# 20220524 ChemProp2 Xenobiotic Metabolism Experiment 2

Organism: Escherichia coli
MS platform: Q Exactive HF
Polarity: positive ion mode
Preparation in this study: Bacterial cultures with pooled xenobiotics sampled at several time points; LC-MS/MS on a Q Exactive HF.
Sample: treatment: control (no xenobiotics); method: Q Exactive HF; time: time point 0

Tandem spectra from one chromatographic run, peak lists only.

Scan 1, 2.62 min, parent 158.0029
72.0813 | 41
78.9975 | 89
97.0079 | 336
106.9922 | 229
113.0599 | 32
125.0025 | 999
148.0183 | 36

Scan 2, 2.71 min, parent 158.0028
72.0813 | 41
78.9975 | 80
97.0079 | 360
106.9922 | 249
113.0599 | 33
125.0025 | 999
148.0183 | 43

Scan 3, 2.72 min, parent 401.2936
55.9737 | 55
74.0969 | 999
183.1624 | 101
219.9931 | 451
355.1884 | 62
360.7726 | 56
384.7513 | 62

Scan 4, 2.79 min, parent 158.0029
72.0813 | 51
78.9975 | 89
97.0079 | 377
106.9922 | 238
113.0599 | 47
125.0026 | 999
148.0181 | 35

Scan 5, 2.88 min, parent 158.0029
72.0813 | 46
78.9975 | 85
97.0080 | 355
106.9922 | 242
113.0600 | 44
125.0026 | 999
148.0186 | 33

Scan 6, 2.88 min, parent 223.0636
55.9033 | 490
72.9848 | 537
91.0574 | 648
199.9968 | 564
207.0327 | 663
223.0641 | 999

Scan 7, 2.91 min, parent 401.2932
55.0129 | 46
72.0884 | 49
74.0970 | 999
89.0602 | 58
183.1618 | 119
218.7743 | 56
224.7848 | 188

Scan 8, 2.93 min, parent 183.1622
57.0705 | 106
72.9378 | 73
74.0970 | 999
90.9482 | 45
98.9844 | 151
102.9477 | 54
105.0338 | 48
113.9638 | 292
131.9743 | 217
132.9592 | 93
141.9589 | 45
155.9742 | 199
159.9695 | 79
177.9562 | 138

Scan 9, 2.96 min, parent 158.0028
72.0814 | 45
78.9976 | 88
97.0079 | 360
106.9922 | 222
113.0599 | 36
125.0026 | 999
148.0185 | 34

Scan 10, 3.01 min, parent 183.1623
56.9429 | 57
57.0705 | 80
72.9377 | 106
74.0970 | 999
90.9478 | 63
102.9479 | 101
113.9635 | 348
116.9662 | 93
131.9741 | 275
132.9582 | 99
140.9824 | 59
155.9738 | 217
159.9684 | 118
177.9557 | 143

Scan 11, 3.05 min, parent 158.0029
72.0813 | 47
78.9975 | 88
97.0079 | 341
106.9922 | 205
113.0601 | 43
125.0026 | 999
148.0181 | 37

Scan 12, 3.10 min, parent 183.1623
57.0706 | 148
72.9378 | 118
74.0970 | 999
90.9481 | 67
95.0859 | 56
96.9376 | 63
113.9639 | 381
114.9482 | 60
131.9746 | 194
132.9588 | 142
133.8921 | 55
155.9743 | 342
159.9693 | 124
177.9566 | 156

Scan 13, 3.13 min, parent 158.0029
72.0813 | 45
78.9975 | 89
97.0079 | 385
106.9921 | 240
113.0600 | 36
125.0025 | 999
148.0185 | 37

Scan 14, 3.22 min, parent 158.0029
72.0814 | 36
78.9975 | 93
97.0079 | 353
106.9921 | 237
113.0599 | 49
125.0025 | 999
148.0183 | 36

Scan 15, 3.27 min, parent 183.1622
57.0705 | 102
72.9376 | 192
74.0969 | 999
102.9487 | 79
105.0335 | 75
113.9636 | 461
114.9481 | 67
131.9742 | 288
132.9584 | 161
139.9812 | 79
141.9585 | 86
155.9740 | 277
159.9690 | 138
177.9561 | 158

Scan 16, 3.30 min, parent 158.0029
72.0814 | 40
78.9975 | 88
97.0079 | 360
106.9922 | 209
113.0599 | 41
125.0025 | 999
148.0186 | 30

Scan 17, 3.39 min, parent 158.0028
72.0812 | 45
78.9976 | 81
97.0080 | 365
106.9922 | 238
113.0601 | 36
125.0026 | 999
148.0184 | 36

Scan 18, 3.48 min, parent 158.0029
72.0815 | 41
78.9976 | 83
97.0079 | 345
106.9922 | 203
113.0597 | 35
125.0026 | 999
148.0185 | 39

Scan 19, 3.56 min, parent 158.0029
72.0813 | 37
78.9975 | 89
97.0079 | 341
106.9921 | 246
113.0599 | 38
125.0025 | 999
148.0179 | 37

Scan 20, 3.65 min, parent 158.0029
72.0814 | 40
78.9976 | 84
97.0079 | 347
106.9922 | 212
113.0598 | 37
125.0026 | 999
148.0182 | 45

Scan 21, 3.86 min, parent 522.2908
57.0706 | 105
74.0970 | 999
165.8617 | 60
184.9611 | 58
213.0980 | 61
224.7843 | 104
236.8425 | 59
429.2750 | 59

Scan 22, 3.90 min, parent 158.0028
72.0814 | 51
78.9975 | 99
97.0079 | 338
106.9922 | 229
113.0598 | 47
125.0025 | 999
148.0184 | 35

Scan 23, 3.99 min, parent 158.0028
72.0813 | 45
78.9976 | 96
97.0079 | 379
106.9922 | 231
113.0597 | 43
125.0025 | 999
148.0185 | 43

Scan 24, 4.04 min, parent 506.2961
57.0704 | 137
71.8765 | 53
74.0970 | 999
224.7947 | 166

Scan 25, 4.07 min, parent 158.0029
72.0814 | 48
78.9975 | 83
97.0079 | 360
106.9922 | 235
113.0599 | 32
125.0026 | 999
148.0185 | 42

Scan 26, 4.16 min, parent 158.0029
72.0813 | 39
78.9975 | 93
97.0079 | 372
106.9922 | 223
113.0602 | 40
125.0025 | 999
148.0182 | 42

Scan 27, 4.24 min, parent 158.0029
72.0814 | 52
78.9975 | 82
97.0079 | 344
106.9922 | 241
113.0596 | 39
125.0025 | 999
148.0185 | 42

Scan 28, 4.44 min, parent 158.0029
72.0814 | 45
78.9975 | 85
97.0079 | 350
102.0917 | 60
106.9922 | 230
113.0598 | 46
125.0025 | 999
148.0181 | 44

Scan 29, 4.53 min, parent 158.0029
72.0814 | 47
78.9975 | 102
97.0079 | 366
102.0918 | 40
106.9922 | 233
113.0599 | 46
125.0025 | 999
148.0183 | 43

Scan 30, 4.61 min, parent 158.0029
72.0814 | 58
78.9976 | 83
97.0079 | 341
102.0914 | 28
106.9922 | 227
113.0598 | 37
125.0026 | 999
148.0186 | 45

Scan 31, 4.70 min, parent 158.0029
72.0813 | 42
78.9975 | 101
97.0079 | 337
106.9922 | 224
113.0602 | 46
125.0025 | 999
148.0184 | 51

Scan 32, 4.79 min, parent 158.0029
72.0814 | 48
78.9976 | 91
97.0079 | 380
102.0917 | 25
106.9922 | 236
113.0598 | 58
125.0025 | 999
148.0183 | 43

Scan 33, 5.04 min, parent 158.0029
72.0814 | 68
78.9976 | 93
97.0080 | 375
102.0917 | 37
106.9923 | 249
113.0597 | 51
125.0026 | 999
148.0185 | 47

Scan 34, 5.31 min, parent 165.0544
79.0547 | 24
95.0494 | 11
107.0129 | 17
107.0490 | 22
107.0606 | 13
109.0651 | 14
109.1015 | 7
122.0363 | 76
124.0865 | 8
125.0600 | 8
135.0441 | 19
137.0599 | 7
150.0310 | 162
165.0544 | 999

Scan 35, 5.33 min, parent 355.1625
91.0575 | 162
115.8612 | 43
161.8472 | 43
204.0628 | 999
224.8087 | 135
271.0684 | 174
285.0099 | 85
308.9008 | 54

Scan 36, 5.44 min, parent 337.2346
53.0256 | 28
57.9965 | 32
113.8571 | 26
191.9240 | 27
203.8881 | 27
303.3402 | 34
337.2341 | 999

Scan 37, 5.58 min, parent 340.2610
57.0705 | 140
74.0970 | 999
98.9845 | 440
155.0470 | 40
218.8177 | 49

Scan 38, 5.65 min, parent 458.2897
57.0705 | 124
74.0970 | 999
133.0648 | 126
218.9357 | 154

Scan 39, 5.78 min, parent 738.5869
62.0607 | 115
72.0450 | 343
81.0704 | 34
100.0401 | 38
118.0500 | 999
137.9675 | 37
154.9582 | 35
158.0345 | 27
222.2279 | 40
222.2531 | 72
290.3328 | 29

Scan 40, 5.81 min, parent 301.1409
84.0812 | 192
88.1007 | 53
222.7898 | 213
224.9554 | 61
243.1331 | 58
245.0771 | 113
301.1407 | 999

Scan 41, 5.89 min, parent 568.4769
57.0706 | 120
74.0970 | 999
109.9895 | 39
303.3197 | 63
347.2412 | 49

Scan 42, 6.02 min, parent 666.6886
57.0705 | 72
74.0970 | 125
199.2376 | 43
224.8370 | 59
224.8593 | 87
259.0327 | 38
309.3261 | 285
310.3101 | 999
311.2932 | 254
327.3373 | 248
327.3757 | 52

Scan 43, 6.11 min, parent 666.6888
57.0705 | 59
74.0971 | 142
122.8663 | 24
145.0473 | 25
208.8900 | 37
222.1885 | 27
309.3259 | 238
310.2690 | 32
310.3101 | 999
311.2940 | 209
321.2785 | 25
327.3367 | 185
542.2410 | 26
593.5963 | 53

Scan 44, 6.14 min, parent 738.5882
62.0606 | 114
67.0548 | 25
69.0703 | 28
72.0449 | 386
74.0969 | 28
81.0702 | 43
83.0862 | 29
95.0858 | 42
100.0400 | 28
118.0500 | 999
218.2445 | 139
303.3318 | 22
308.2944 | 33
339.2893 | 24

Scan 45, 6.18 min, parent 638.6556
57.0707 | 46
74.0970 | 367
140.1083 | 27
220.1778 | 203
281.2941 | 222
282.2788 | 917
299.3063 | 213
309.3275 | 224
310.3100 | 999
311.2953 | 34
327.3371 | 204
487.6506 | 32
565.5635 | 121

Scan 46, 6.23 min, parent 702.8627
59.0494 | 42
89.0594 | 47
90.9771 | 743
139.1232 | 40
158.9641 | 567
161.8310 | 38
226.9514 | 999
303.3318 | 111

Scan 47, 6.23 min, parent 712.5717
57.0705 | 52
62.0607 | 128
69.0704 | 46
71.0861 | 40
72.0450 | 470
83.0862 | 44
95.0861 | 44
118.0500 | 999
120.9664 | 85
164.0086 | 99
224.8499 | 65
224.8707 | 40
226.9514 | 44
549.4890 | 47

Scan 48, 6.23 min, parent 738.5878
62.0607 | 99
69.0704 | 24
72.0449 | 342
74.0968 | 25
81.0702 | 30
83.0859 | 29
95.0857 | 37
109.1010 | 34
118.0500 | 999
218.2111 | 120
303.3299 | 21
308.2944 | 35
326.3032 | 22
339.2897 | 24

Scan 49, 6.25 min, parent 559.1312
82.9453 | 81
90.9771 | 117
102.8805 | 30
105.8830 | 30
117.8410 | 32
148.9303 | 32
158.9644 | 57
217.9605 | 53
217.9863 | 360
218.9192 | 36
226.9521 | 62
303.3241 | 65
471.1743 | 30
559.1307 | 999

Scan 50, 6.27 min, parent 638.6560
57.0705 | 73
74.0970 | 381
220.1878 | 202
281.2958 | 265
282.2787 | 999
299.3054 | 282
309.3247 | 269
310.3100 | 996
311.2978 | 42
327.3347 | 217
330.8499 | 32
341.3201 | 29
499.1641 | 32
565.5631 | 91

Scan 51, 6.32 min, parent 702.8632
89.0597 | 103
90.9769 | 653
158.9638 | 694
224.8504 | 137
224.8729 | 91
226.9511 | 999
272.7930 | 77
362.9250 | 89
555.1469 | 71
642.7021 | 63

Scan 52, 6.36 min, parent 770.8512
90.9771 | 586
104.1071 | 222
132.1011 | 71
158.9642 | 501
223.0332 | 106
226.9510 | 999
397.2031 | 67
402.2059 | 71

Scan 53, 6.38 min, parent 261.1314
70.0655 | 121
120.0519 | 38
135.0021 | 38
136.0751 | 108
217.8539 | 90
217.8808 | 372
261.1305 | 999

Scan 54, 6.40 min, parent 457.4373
57.0704 | 107
74.0970 | 999
156.8757 | 27
184.8889 | 98
219.7875 | 106
219.8146 | 108
249.8067 | 34
274.1603 | 31
289.8794 | 27
338.3422 | 36

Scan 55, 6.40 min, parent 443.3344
189.2238 | 30
219.1194 | 188
219.1469 | 109
303.3308 | 49
343.8548 | 36
443.3343 | 999

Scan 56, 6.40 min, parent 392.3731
57.0707 | 93
74.0970 | 999
80.9483 | 103
90.9776 | 65
124.9313 | 43
129.9877 | 117
161.9469 | 57
189.0197 | 48
303.3158 | 65
350.2454 | 50

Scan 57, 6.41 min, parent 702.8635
90.9770 | 727
158.9641 | 626
196.7632 | 36
226.9514 | 999
303.3027 | 39
303.3371 | 89
312.0466 | 37
362.9275 | 70
407.6943 | 39
439.8063 | 37
664.6259 | 40

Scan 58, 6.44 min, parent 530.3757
57.0705 | 130
68.0803 | 50
74.0970 | 999
90.9768 | 77
115.0964 | 45
250.1462 | 40
303.3300 | 104
345.1592 | 96
358.3991 | 45
401.2228 | 320
457.2855 | 104

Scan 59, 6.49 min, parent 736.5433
57.0705 | 157
74.0970 | 999
126.8680 | 47
218.9495 | 326
218.9756 | 89
296.6769 | 45
303.3279 | 69
319.0218 | 48
319.9531 | 44
383.1387 | 48
439.2013 | 52
495.2643 | 86
551.3257 | 95

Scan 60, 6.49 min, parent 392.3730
57.0704 | 166
62.9825 | 45
74.0970 | 999
80.9482 | 135
129.9877 | 69
159.8569 | 50
204.9200 | 46
303.3329 | 72

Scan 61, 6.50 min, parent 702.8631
89.0603 | 64
90.9771 | 585
158.9640 | 544
226.9514 | 999
303.3424 | 106
434.8596 | 49
542.8126 | 44

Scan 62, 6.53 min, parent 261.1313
70.0657 | 89
107.0489 | 34
135.0024 | 43
136.0756 | 50
152.0059 | 33
161.9654 | 37
261.1305 | 999

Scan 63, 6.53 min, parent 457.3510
74.0968 | 98
184.8885 | 232
224.8500 | 120
224.8738 | 90
252.8762 | 91
373.9511 | 57
382.1118 | 58
457.3510 | 999

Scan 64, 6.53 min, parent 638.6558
52.0122 | 46
74.0970 | 354
218.0245 | 661
281.2950 | 218
282.2787 | 999
299.3055 | 212
303.3152 | 72
309.3257 | 256
310.2706 | 44
310.3100 | 961
311.2978 | 65
327.3371 | 221
565.5630 | 138

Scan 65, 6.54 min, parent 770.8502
90.9771 | 570
104.1074 | 179
136.9485 | 48
158.9636 | 544
226.9512 | 999
362.9262 | 113
527.6428 | 43

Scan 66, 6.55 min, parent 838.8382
90.9770 | 425
158.9637 | 408
172.8623 | 61
188.1918 | 49
217.9451 | 470
217.9720 | 175
226.9514 | 999
294.9351 | 55
303.3356 | 89
362.9269 | 203

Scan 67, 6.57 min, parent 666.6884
57.0705 | 55
74.0970 | 187
90.9768 | 27
158.9640 | 26
226.9522 | 24
309.3269 | 243
310.2687 | 37
310.3099 | 999
311.2939 | 214
327.3361 | 257
593.5959 | 54

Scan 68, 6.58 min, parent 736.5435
57.0704 | 153
74.0970 | 999
168.9729 | 36
172.8688 | 37
219.1068 | 120
219.1342 | 177
362.3100 | 37
378.2029 | 42
439.2013 | 67
495.2653 | 115
551.3250 | 39
596.8264 | 34
675.4031 | 34

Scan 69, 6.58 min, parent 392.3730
57.0704 | 128
74.0970 | 999
80.9481 | 146
129.9875 | 77
224.8630 | 151

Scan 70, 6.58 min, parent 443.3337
277.1096 | 37
303.3336 | 82
330.0262 | 37
443.3345 | 999

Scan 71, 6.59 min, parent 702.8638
62.9468 | 38
89.0598 | 50
90.9770 | 847
158.9638 | 611
171.2100 | 42
226.9513 | 999
303.3068 | 52
303.3410 | 83
311.3041 | 39
362.9263 | 60
374.9088 | 38

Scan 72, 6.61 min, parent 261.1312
70.0657 | 63
135.0018 | 41
136.0755 | 100
175.8606 | 38
261.1303 | 999

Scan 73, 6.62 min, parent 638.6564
57.0704 | 60
74.0971 | 463
156.8422 | 63
218.0155 | 605
218.0431 | 235
281.2936 | 240
282.2790 | 909
299.3052 | 206
309.3239 | 251
310.3101 | 999
327.3370 | 275
565.5638 | 119

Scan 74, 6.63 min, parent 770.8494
90.9770 | 673
104.1073 | 157
108.8845 | 45
112.8641 | 45
119.9652 | 51
158.9641 | 631
226.9513 | 999
303.3399 | 109
362.9267 | 89

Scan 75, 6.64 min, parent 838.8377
74.0966 | 94
90.9769 | 356
141.9120 | 58
158.9639 | 400
217.9412 | 253
217.9678 | 474
226.9511 | 999
294.9374 | 65
303.3241 | 111
333.9295 | 57
362.9247 | 153

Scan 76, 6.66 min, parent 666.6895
57.0706 | 59
61.0407 | 24
74.0969 | 185
82.9454 | 25
90.9770 | 42
129.9970 | 26
158.9641 | 30
226.9526 | 33
309.3262 | 295
310.3103 | 999
311.2943 | 339
327.3360 | 251
564.5137 | 28
593.5952 | 43

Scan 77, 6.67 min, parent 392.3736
57.0707 | 66
74.0970 | 999
75.9542 | 49
80.9484 | 90
82.9457 | 74
85.1007 | 53
129.9873 | 74
218.2632 | 299
239.9333 | 48
255.7475 | 70
257.1857 | 50
303.3245 | 89
337.2908 | 59

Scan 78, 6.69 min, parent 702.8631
54.9437 | 34
89.0601 | 38
90.9770 | 719
158.9641 | 549
170.1894 | 37
174.0378 | 35
207.2641 | 35
226.9513 | 999
303.3237 | 85
362.9238 | 56
459.0396 | 36
460.3606 | 35
530.6309 | 38
580.1605 | 36

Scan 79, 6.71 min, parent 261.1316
50.9743 | 35
70.0657 | 62
82.0821 | 33
135.0029 | 42
136.0756 | 81
218.1240 | 204
218.1507 | 202
261.1304 | 999

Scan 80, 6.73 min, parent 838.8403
58.9674 | 47
72.9454 | 52
74.0967 | 59
90.9770 | 464
158.9641 | 429
189.0903 | 56
224.8662 | 157
226.9265 | 59
226.9514 | 999
282.7466 | 52
297.9227 | 54
362.9254 | 152
464.4317 | 54
670.3105 | 53

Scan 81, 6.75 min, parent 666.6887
57.0704 | 63
74.0970 | 238
90.9771 | 66
142.0064 | 24
158.9642 | 24
221.0934 | 129
226.9506 | 39
242.0012 | 22
309.3275 | 220
310.2688 | 33
310.3101 | 999
311.2942 | 315
327.3370 | 192
593.5959 | 45

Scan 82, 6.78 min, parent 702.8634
57.0490 | 30
65.0635 | 36
90.9770 | 674
158.9641 | 640
226.9514 | 999
362.9240 | 56
642.2167 | 30

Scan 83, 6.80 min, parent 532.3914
57.0705 | 111
74.0970 | 999
303.3322 | 39

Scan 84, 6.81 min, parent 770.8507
90.9770 | 577
104.1073 | 156
130.8352 | 40
158.9640 | 597
226.9515 | 999
303.3086 | 77
303.3426 | 56
320.9617 | 51
362.9265 | 95
384.7724 | 47

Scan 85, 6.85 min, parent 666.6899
57.0705 | 37
74.0971 | 215
88.0287 | 29
90.9767 | 78
158.9636 | 52
217.9537 | 366
226.9502 | 54
303.3364 | 43
309.3256 | 257
310.3102 | 999
311.2943 | 425
327.3365 | 278
421.9698 | 28
593.5887 | 67

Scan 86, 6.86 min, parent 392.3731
57.0705 | 116
74.0969 | 999
80.9484 | 85
129.9876 | 94
160.0076 | 61
224.8681 | 204
342.4033 | 76

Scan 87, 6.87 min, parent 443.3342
218.9210 | 144
218.9480 | 196
230.1050 | 44
285.0512 | 38
303.3394 | 52
443.3340 | 999

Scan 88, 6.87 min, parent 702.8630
59.0504 | 22
90.9771 | 577
158.9641 | 524
160.1792 | 25
226.9261 | 54
226.9514 | 999
362.9262 | 38
368.8950 | 26

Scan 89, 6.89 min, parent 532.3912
57.0705 | 80
62.9639 | 26
74.0970 | 999
186.0533 | 27
219.8018 | 223
387.9679 | 29
532.3871 | 139

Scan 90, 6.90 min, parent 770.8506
90.9770 | 608
98.9510 | 35
104.1070 | 154
133.9807 | 38
158.9639 | 626
181.1096 | 43
226.9512 | 999
235.0044 | 43
303.3121 | 59
303.3465 | 43
362.9240 | 108

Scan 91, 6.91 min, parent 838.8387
74.0969 | 117
90.9771 | 494
158.9638 | 477
181.1583 | 39
221.2017 | 221
226.9512 | 999
294.9370 | 45
342.7046 | 46
362.9249 | 178
582.6043 | 50
728.2693 | 48
